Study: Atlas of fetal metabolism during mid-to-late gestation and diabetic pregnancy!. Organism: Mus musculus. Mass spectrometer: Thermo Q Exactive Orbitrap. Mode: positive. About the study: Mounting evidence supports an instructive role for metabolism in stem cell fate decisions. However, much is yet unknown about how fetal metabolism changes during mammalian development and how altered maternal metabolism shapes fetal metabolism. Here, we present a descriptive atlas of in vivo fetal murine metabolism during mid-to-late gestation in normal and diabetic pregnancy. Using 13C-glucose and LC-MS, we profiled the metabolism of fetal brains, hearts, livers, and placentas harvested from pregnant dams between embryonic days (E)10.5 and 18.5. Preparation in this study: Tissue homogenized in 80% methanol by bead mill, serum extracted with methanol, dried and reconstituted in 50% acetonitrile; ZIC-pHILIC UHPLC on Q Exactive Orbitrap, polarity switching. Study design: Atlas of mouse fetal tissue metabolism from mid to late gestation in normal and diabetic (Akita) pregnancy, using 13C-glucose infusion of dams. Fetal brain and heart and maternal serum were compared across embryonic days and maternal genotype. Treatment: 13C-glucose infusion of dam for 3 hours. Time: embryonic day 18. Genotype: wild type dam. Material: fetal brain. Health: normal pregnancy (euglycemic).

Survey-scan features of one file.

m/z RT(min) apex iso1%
160.1074 6.31 7.6e4 -
160.1420 6.31 7.5e4 -
175.0576 6.31 7.3e4 -
139.0177 6.31 7.1e4 -
122.0671 6.31 5.0e4 -
144.0654 6.31 4.9e4 -
154.0441 6.31 3.6e4 -
175.0825 6.31 3.2e4 -
145.0971 6.31 2.9e4 -
147.1015 6.31 1.8e4 -
238.1798 6.31 1.8e4 -
247.1284 6.37 7.0e4 -
596.2153 6.37 5.9e4 -
228.1074 6.37 5.5e4 -
146.0703 6.37 5.3e4 -
213.0633 6.37 4.4e4 -
97.9917 6.37 2.9e4 -
166.1072 6.37 2.9e4 -
142.0862 6.37 2.6e4 -
171.0892 6.37 2.6e4 -
141.1133 6.37 2.0e4 -
158.1175 6.37 1.7e4 -
162.0954 6.42 5.7e4 -
136.0214 6.42 5.2e4 -
398.1299 6.42 5.0e4 -
270.1191 6.42 5.0e4 -
150.0759 6.42 3.6e4 -
316.1611 6.42 3.2e4 -
145.0494 6.42 3.0e4 -
414.1392 6.42 2.3e4 -
215.1387 6.42 2.2e4 -
112.0759 6.42 2.1e4 -
156.1019 6.42 2.1e4 -
190.1184 6.42 2.0e4 -
199.0362 6.42 1.8e4 -
279.1181 6.47 5.1e4 -
209.0725 6.47 5.1e4 -
219.0263 6.47 5.0e4 -
164.0665 6.47 4.9e4 -
206.0625 6.47 4.7e4 -
160.0605 6.47 4.7e4 -
116.1435 6.47 4.2e4 -
213.0155 6.47 4.0e4 -
276.1436 6.47 2.6e4 -
480.1268 6.47 2.5e4 -
163.0711 6.47 2.5e4 -
291.0210 6.47 2.3e4 -
244.0787 6.47 2.1e4 -
155.0101 6.47 2.0e4 -
118.0525 6.47 1.7e4 -
151.0965 6.47 1.7e4 -
332.1846 6.47 1.6e4 -
150.1205 6.47 1.1e4 -
269.0391 6.52 1.4e5 -
162.0761 6.52 5.7e4 -
342.2015 6.52 5.2e4 -
176.0915 6.52 4.9e4 -
230.0419 6.52 3.6e4 -
129.0658 6.52 3.4e4 -
230.1140 6.52 2.3e4 -
334.1389 6.52 2.1e4 -
204.1173 6.52 1.9e4 -
275.1345 6.58 7.2e4 25
76.0399 6.58 7.0e4 -
262.1283 6.58 4.2e4 -
810.1313 6.58 3.2e4 -
277.0887 6.58 2.8e4 -
104.0826 6.58 2.4e4 -
104.1001 6.58 2.4e4 -
250.0738 6.58 1.9e4 -
295.1133 6.58 1.8e4 -
231.1163 6.58 1.5e4 -
189.0301 6.58 1.5e4 -
396.9153 6.58 1.3e4 -
204.0977 6.63 1.3e5 15
225.0713 6.63 1.2e5 -
248.1123 6.63 6.5e4 -
168.0765 6.63 4.7e4 -
330.1289 6.63 4.4e4 -
208.0450 6.63 3.5e4 -
202.0711 6.63 3.2e4 -
174.0395 6.63 2.9e4 -
254.0689 6.63 2.8e4 -
104.0987 6.63 2.4e4 -
292.0350 6.63 2.0e4 -
413.0966 6.63 2.0e4 -
169.1333 6.63 1.6e4 -
260.0890 6.63 1.6e4 -
286.1486 6.63 1.6e4 -
190.0497 6.63 1.5e4 -
118.1006 6.63 1.4e4 -
257.1685 6.63 1.3e4 -
206.0666 6.63 1.3e4 -
241.1291 6.69 1.8e5 11
322.1061 6.69 1.3e5 13
210.0608 6.69 9.5e4 -
176.1279 6.69 7.7e4 -
117.0661 6.69 7.5e4 -
183.0433 6.69 6.9e4 -
384.1490 6.69 6.7e4 -
